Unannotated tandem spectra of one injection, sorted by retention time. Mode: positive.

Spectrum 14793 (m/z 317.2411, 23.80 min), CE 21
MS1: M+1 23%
mz,intensity
52.0490,42
80.9943,40
102.1278,100

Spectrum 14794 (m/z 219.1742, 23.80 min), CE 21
mz,intensity
82.0403,7
130.1296,6
219.1741,100

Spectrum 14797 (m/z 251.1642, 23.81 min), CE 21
mz,intensity
203.0850,100
223.0752,19
251.1644,64

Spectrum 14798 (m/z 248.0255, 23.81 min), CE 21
mz,intensity
65.8903,14
129.0652,16
194.8544,14
216.8102,14
242.1349,15
248.0252,100

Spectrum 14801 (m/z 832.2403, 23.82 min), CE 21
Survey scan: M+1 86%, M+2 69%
mz,intensity
106.0762,6
149.0446,6
202.0656,11
218.8453,5
221.0845,12
239.0952,11
281.0508,10
285.0104,9
299.0624,21
355.0703,56
359.0282,9
415.0375,10
832.2382,100

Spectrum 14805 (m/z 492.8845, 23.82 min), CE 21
mz,intensity
58.0314,12
72.0679,12
74.9436,12
80.0832,11
102.1277,84
148.1522,13
158.9639,35
180.9286,12
203.0851,100
259.9991,13
313.3239,13
406.7546,12
459.7053,11
492.8835,18

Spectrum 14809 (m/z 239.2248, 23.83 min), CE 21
mz,intensity
52.8953,47
63.9986,50
83.8723,49
89.0599,63
102.1276,100
112.9250,38
133.0649,54

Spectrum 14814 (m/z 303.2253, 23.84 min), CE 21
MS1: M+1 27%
mz,intensity
52.0498,30
84.0709,29
91.9469,33
102.1277,100
112.1198,31

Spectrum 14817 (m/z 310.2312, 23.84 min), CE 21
mz,intensity
97.8635,16
125.1072,38
160.8981,18
207.1858,57
310.2311,100

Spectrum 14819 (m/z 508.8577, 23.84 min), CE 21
mz,intensity
60.3290,21
72.5855,15
82.4801,14
83.8294,15
85.1039,16
94.6183,15
180.2943,16
203.0856,100

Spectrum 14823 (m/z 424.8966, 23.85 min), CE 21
mz,intensity
90.9766,17
158.9639,68
203.0852,100
288.9219,25
424.8970,45

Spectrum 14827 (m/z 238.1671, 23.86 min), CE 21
mz,intensity
131.0855,12
132.0891,20
238.1670,100

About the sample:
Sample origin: Homo sapiens; human cytomegalovirus
MS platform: Thermo Orbitrap Exploris 240
Run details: time: 72 hours post infection; material: cultured primary fibroblast cells; strain: primary human foreskin fibroblasts (HFF); treatment: HCMV infection with phosphonoacetic acid; dose: 100 ug/mL; method: positive mode, reversed phase C18
Study: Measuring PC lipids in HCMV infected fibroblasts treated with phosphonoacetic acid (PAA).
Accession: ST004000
